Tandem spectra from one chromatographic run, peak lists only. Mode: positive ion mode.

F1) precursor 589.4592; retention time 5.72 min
{"msms": [[59.0635,12],[298.3479,3],[310.3622,1],[533.3242,2],[533.3578,4],[572.3253,2],[589.4606,100]]}

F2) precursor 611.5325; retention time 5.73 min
{"msms": [[97.1085,1],[109.1014,1],[298.3453,17],[299.3514,14],[313.9944,2],[387.1110,1],[443.1749,8],[499.2045,1],[499.2375,20],[555.2538,1],[555.2969,11],[555.3157,3],[611.5396,100]]}

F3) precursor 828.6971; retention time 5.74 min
{"msms": [[298.3455,100],[313.2660,1],[551.4995,2],[645.4877,2],[769.4697,3],[811.5540,3],[828.6911,20]]}

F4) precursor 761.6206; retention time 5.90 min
{"msms": [[184.0732,37],[185.0773,4],[576.5042,5],[577.5172,4],[620.5233,1],[620.5444,2],[685.5434,2],[703.5729,100],[759.1448,1]]}

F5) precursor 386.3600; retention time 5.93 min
{"msms": [[58.0676,2],[59.0638,1],[60.0449,1],[85.0660,2],[88.1123,1],[100.0784,4],[102.1252,1],[133.1030,2],[268.3001,4],[282.3138,36],[284.3299,38],[298.2940,2],[298.3078,2],[300.3210,30],[328.3667,3],[338.3369,1],[368.3744,91],[368.4116,2],[369.1163,2],[369.3567,17],[386.3594,100]]}

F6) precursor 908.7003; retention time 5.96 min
{"msms": [[184.0740,6],[185.0781,2],[186.0686,1],[298.3457,62],[339.2857,5],[480.3196,2],[566.2282,1],[627.5334,3],[627.5510,1],[628.5389,6],[629.5374,17],[630.5459,13],[631.5266,4],[631.5562,17],[631.5963,1],[649.5135,2],[650.5099,1],[723.5281,4],[723.5557,2],[728.5546,2],[782.5724,1],[810.5463,2],[828.6276,11],[848.4446,3],[848.4816,3],[850.6106,1],[891.5761,7],[908.6956,100]]}

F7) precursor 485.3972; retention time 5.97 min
{"msms": [[59.0653,1],[93.0723,1],[97.0666,1],[97.0989,1],[107.0921,1],[111.0844,2],[121.0222,1],[121.0331,1],[135.1208,1],[137.0580,1],[149.0576,9],[165.0912,29],[247.2397,1],[303.3082,1],[321.3157,33],[345.2996,1],[363.3245,1],[397.4185,1],[467.3690,1],[467.3997,1],[485.3979,100]]}

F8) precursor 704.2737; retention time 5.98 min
{"msms": [[86.0980,1],[125.0006,2],[184.0742,100],[185.0764,15],[686.5663,3],[702.3235,2]]}

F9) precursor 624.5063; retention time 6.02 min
{"msms": [[122.0308,1],[298.3548,5],[337.2747,5],[338.2708,3],[360.2460,1],[360.2661,7],[368.2640,9],[386.2740,11],[566.5489,1],[607.3878,3],[607.4940,1],[624.5076,100]]}

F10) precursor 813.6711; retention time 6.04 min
{"msms": [[184.0732,1],[341.3028,6],[342.3080,5],[627.5302,12],[628.5359,100]]}

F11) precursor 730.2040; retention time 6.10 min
{"msms": [[125.0020,2],[184.0742,100],[185.0739,6],[339.2930,2],[589.5298,2],[706.5220,1],[712.5724,2],[727.5715,2],[728.2811,2]]}

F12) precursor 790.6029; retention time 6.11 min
{"msms": [[184.0734,13],[369.3528,2],[603.5320,4],[604.5349,6],[605.5396,35],[649.5143,3],[732.5508,100]]}

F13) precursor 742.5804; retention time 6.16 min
{"msms": [[184.0731,8],[262.2528,3],[280.2586,1],[532.5197,1],[544.5071,5],[557.4943,1],[557.5111,1],[558.4873,1],[558.5297,1],[559.5132,3],[562.5196,6],[599.4980,4],[600.4953,1],[601.5099,15],[603.5170,1],[627.5341,6],[683.4979,5],[707.5052,1],[724.5354,2],[724.5672,12],[725.4939,1],[725.5228,1],[733.5630,1],[742.5701,100]]}

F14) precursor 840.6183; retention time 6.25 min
{"msms": [[184.0728,10],[563.5406,2],[581.5451,2],[655.5601,10],[699.5319,62],[760.6241,2],[782.5660,100]]}

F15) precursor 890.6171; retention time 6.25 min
{"msms": [[184.0720,9],[613.5520,71],[630.5495,8],[705.5773,8],[759.5423,1],[759.5763,2],[832.5776,100],[873.5827,23],[890.6292,36]]}

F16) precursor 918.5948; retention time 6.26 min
{"msms": [[184.0685,2],[355.3275,4],[640.5828,9],[641.5469,100],[656.5838,2],[657.5389,8],[658.5786,8],[733.5622,2],[733.6234,3],[758.5471,3],[782.5757,2],[860.6169,8],[860.6528,3],[901.5792,10],[901.6114,9],[918.5927,21]]}

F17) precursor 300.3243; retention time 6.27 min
{"msms": [[89.0608,2],[96.9557,2],[130.9367,3],[198.1075,4],[254.2895,31],[265.1889,1],[283.2004,3],[283.2278,9],[283.2646,12],[300.3256,100]]}

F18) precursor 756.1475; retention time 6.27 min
{"msms": [[184.0738,100],[576.5779,27],[627.5279,9],[738.6249,67]]}

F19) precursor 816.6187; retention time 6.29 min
{"msms": [[184.0736,11],[630.5526,1],[631.5552,6],[758.5685,100],[816.6202,27]]}

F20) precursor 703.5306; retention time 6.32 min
{"msms": [[125.0029,2],[184.0733,75],[284.2893,2],[522.5167,4],[522.5374,3],[523.5295,28],[540.5350,7],[540.5706,3],[541.5359,48],[577.5146,100],[685.5652,4]]}

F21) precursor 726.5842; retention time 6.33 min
{"msms": [[250.2582,2],[262.2517,27],[264.2726,2],[280.2628,3],[516.5134,2],[528.5162,10],[530.5272,1],[546.5220,41],[564.5344,5],[708.5731,100],[726.5809,53]]}

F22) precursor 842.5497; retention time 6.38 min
{"msms": [[184.0738,12],[655.5615,4],[656.5670,8],[657.5718,35],[701.5391,5],[784.5842,100]]}

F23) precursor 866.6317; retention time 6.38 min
{"msms": [[184.0753,9],[681.5805,40],[725.5372,2],[768.6265,1],[808.5850,100]]}

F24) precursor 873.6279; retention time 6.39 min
{"msms": [[184.0783,8],[269.0916,10],[579.5223,4],[579.5563,4],[597.6008,18],[605.5528,100],[605.5983,8],[613.5644,5],[649.5212,8],[688.6106,10],[688.6295,3],[688.6562,8],[726.5184,17],[759.6346,3],[759.6582,10],[759.6877,5],[772.5629,3],[784.5767,8],[786.5448,3],[786.5853,7],[791.6377,2],[791.6714,8],[793.6306,3],[793.6618,5],[814.5807,6],[839.5976,23],[856.5613,6],[873.6153,52]]}

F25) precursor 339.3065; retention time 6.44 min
{"msms": [[84.0824,26],[102.1256,28],[322.3275,100]]}

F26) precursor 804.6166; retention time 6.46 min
{"msms": [[184.0726,10],[265.2515,1],[339.2951,1],[522.3138,1],[605.5446,100],[619.5411,1],[621.4692,2],[621.4907,3],[663.5296,2],[745.4728,6],[746.5653,68],[761.4377,2],[801.9852,1]]}

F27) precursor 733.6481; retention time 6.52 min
{"msms": [[125.0002,3],[184.0733,100],[185.0758,35],[186.0775,14],[715.6020,6],[731.2668,2]]}

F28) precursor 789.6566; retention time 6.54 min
{"msms": [[184.0730,18],[185.0776,1],[265.2541,1],[353.2926,1],[603.5336,9],[604.5358,100],[605.5493,23],[648.4926,1],[730.4717,2],[731.6038,67]]}

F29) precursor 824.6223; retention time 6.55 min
{"msms": [[184.0734,20],[389.3102,4],[526.2914,1],[546.4711,4],[639.5669,3],[683.5292,3],[697.4880,1],[737.5773,6],[756.5560,5],[764.1319,5],[766.0488,2],[766.5236,3],[766.5663,100],[806.6523,1],[807.6138,2]]}

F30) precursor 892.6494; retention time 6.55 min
{"msms": [[184.0739,13],[478.3349,4],[606.5616,3],[615.5688,6],[615.5970,4],[630.6154,4],[631.6352,4],[632.6188,4],[648.6201,3],[649.6349,4],[650.6296,11],[689.6443,3],[707.5928,45],[734.5726,3],[749.5533,3],[751.5550,3],[751.5798,4],[753.5330,3],[791.5529,4],[794.6467,8],[794.6699,4],[810.7001,3],[812.6740,13],[812.7142,3],[832.5105,4],[832.5399,15],[834.5995,100],[875.6092,3]]}

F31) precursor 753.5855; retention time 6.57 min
{"msms": [[478.3256,4],[548.5244,1],[551.5059,1],[570.5204,10],[579.5263,1],[580.5315,15],[612.5240,1],[625.4263,1],[694.5123,20],[734.5704,1],[735.5690,1],[751.1960,1],[753.5773,100]]}

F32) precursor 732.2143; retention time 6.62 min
{"msms": [[86.0963,1],[125.0004,3],[184.0731,100],[185.0760,7],[590.5170,4],[591.5234,4],[714.5939,2]]}

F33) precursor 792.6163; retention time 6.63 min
{"msms": [[184.0734,49],[365.3073,3],[526.3263,2],[605.5490,13],[606.5507,22],[607.5551,100],[651.5319,63],[734.5670,60],[790.0473,2]]}

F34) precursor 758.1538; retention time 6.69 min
{"msms": [[86.0977,2],[124.9986,4],[184.0737,100],[185.0757,5],[617.5353,4],[696.5165,4],[699.5181,2],[723.4916,2],[739.6006,4],[739.6244,2],[740.6485,2],[755.6185,3],[756.5231,1]]}

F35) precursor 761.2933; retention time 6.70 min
{"msms": [[86.0978,4],[124.9999,8],[166.0621,2],[184.0725,100],[185.0751,25],[496.3365,2],[497.3406,2],[578.5187,1],[758.1496,2],[759.1547,6]]}

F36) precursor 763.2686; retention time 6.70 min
{"msms": [[124.9992,3],[184.0733,100],[185.0764,33],[186.0776,19],[187.0804,2],[761.1409,2],[761.5883,2]]}

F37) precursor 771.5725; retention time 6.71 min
{"msms": [[146.9828,1],[184.0729,28],[185.0774,3],[250.2522,2],[251.2546,1],[262.2513,9],[263.2541,6],[280.2636,2],[504.3444,1],[561.5421,4],[572.5382,6],[573.5416,24],[575.5621,2],[577.5094,2],[590.5499,6],[591.5517,28],[599.4957,6],[609.5634,2],[628.5291,2],[629.5328,1],[630.5375,6],[723.4886,10],[752.5926,2],[753.6035,100],[760.5809,78],[761.5936,2]]}

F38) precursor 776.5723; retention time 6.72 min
{"msms": [[339.2892,5],[340.2922,6],[341.2960,3],[354.2784,2],[385.2752,6],[386.2791,7],[387.2756,5],[388.2604,5],[389.3055,9],[390.2768,2],[391.2795,4],[392.2781,2],[591.5695,56],[635.5361,100]]}

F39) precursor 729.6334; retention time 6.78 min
{"msms": [[252.2679,2],[253.2701,1],[264.2682,20],[265.2717,16],[282.2784,2],[283.2816,2],[519.5301,2],[530.5274,2],[531.5306,12],[533.5495,2],[548.5352,8],[549.5427,39],[566.5535,1],[567.5510,6],[710.5886,2],[711.5944,100]]}

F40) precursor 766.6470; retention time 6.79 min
{"msms": [[184.0758,6],[185.0701,1],[186.0772,1],[264.2659,12],[282.2873,1],[339.2852,2],[526.3222,1],[574.6044,1],[577.5018,3],[577.5143,1],[579.5089,3],[580.5186,3],[580.5712,1],[581.5082,2],[581.5394,13],[586.5885,9],[588.6035,3],[604.6104,5],[611.5408,1],[625.5229,50],[651.5196,4],[707.4964,1],[749.5420,2],[749.6141,2],[749.6381,2],[762.6041,2],[764.1965,1],[766.6481,100]]}

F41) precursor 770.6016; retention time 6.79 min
{"msms": [[184.0738,12],[250.2577,1],[262.2525,4],[328.3215,1],[560.5363,1],[572.5405,7],[574.5681,1],[590.5533,8],[608.5611,1],[627.5291,5],[628.5345,6],[629.5394,56],[752.5992,25],[768.1373,1],[770.5960,100]]}

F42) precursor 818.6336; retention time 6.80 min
{"msms": [[184.0732,14],[633.5757,2],[677.5468,10],[760.5851,100]]}

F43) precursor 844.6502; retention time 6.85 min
{"msms": [[184.0732,12],[659.5924,1],[703.5598,10],[786.5980,100],[844.6453,29]]}

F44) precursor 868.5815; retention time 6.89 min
{"msms": [[184.0733,8],[608.6216,1],[624.6255,1],[626.6360,2],[683.5953,19],[788.6851,1],[810.5992,100]]}

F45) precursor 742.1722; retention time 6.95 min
{"msms": [[537.5354,19],[544.5397,5],[550.5241,14],[550.5723,52],[562.5538,7],[601.5010,70],[601.5422,5],[627.5339,41],[683.4654,16],[683.5002,100],[724.6084,33],[724.6331,11],[725.4958,22]]}

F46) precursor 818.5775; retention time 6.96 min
{"msms": [[184.0727,3],[633.5783,100],[677.5488,29],[760.5814,22],[818.5842,71]]}

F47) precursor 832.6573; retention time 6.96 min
{"msms": [[184.0726,13],[633.5809,1],[649.5123,5],[745.5522,1],[773.5032,4],[773.5430,1],[774.5970,100]]}

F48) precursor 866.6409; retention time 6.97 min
{"msms": [[184.0731,6],[207.9991,5],[262.0551,2],[284.2894,1],[343.1906,5],[459.2036,1],[459.2218,1],[522.2102,1],[579.5213,2],[587.4969,2],[588.4782,3],[606.6072,17],[606.6311,6],[606.6569,2],[624.6260,51],[659.5933,4],[681.5793,38],[763.4543,40],[768.6746,2],[779.5683,3],[786.6766,30],[786.7130,9],[806.4966,100],[807.5011,4],[808.5599,4],[808.6039,8],[848.5759,1],[863.9803,1]]}

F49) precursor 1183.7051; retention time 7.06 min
{"msms": [[289.1481,5],[614.3409,6],[713.3870,5],[746.5933,4],[937.0917,5],[937.5861,4],[937.6129,4],[993.6313,5],[994.1575,8],[994.1877,5],[1015.5702,5],[1050.1904,5],[1050.6949,12],[1087.6572,6],[1087.7036,3],[1087.9908,4],[1120.6957,38],[1121.0394,22],[1124.2141,6],[1124.2404,5],[1139.6981,9],[1140.0249,4],[1173.7426,7],[1174.2560,6],[1178.0413,4],[1178.0658,4],[1178.3628,7],[1183.7134,100]]}

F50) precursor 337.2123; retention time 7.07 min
{"msms": [[59.0636,100],[81.0718,3],[279.0979,19]]}

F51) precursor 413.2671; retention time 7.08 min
{"msms": [[171.0079,1],[301.1391,7],[325.3296,2],[338.3764,6],[394.4382,2],[395.4374,11],[395.4669,4],[396.4141,2],[413.2662,100]]}

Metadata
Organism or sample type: Mus musculus
Study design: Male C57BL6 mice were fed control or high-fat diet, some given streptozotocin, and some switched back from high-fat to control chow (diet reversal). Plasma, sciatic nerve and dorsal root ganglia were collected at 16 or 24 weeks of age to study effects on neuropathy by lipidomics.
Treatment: high-fat diet
Time: 16 weeks of age
Material: dorsal root ganglia
Strain: C57BL/6
Data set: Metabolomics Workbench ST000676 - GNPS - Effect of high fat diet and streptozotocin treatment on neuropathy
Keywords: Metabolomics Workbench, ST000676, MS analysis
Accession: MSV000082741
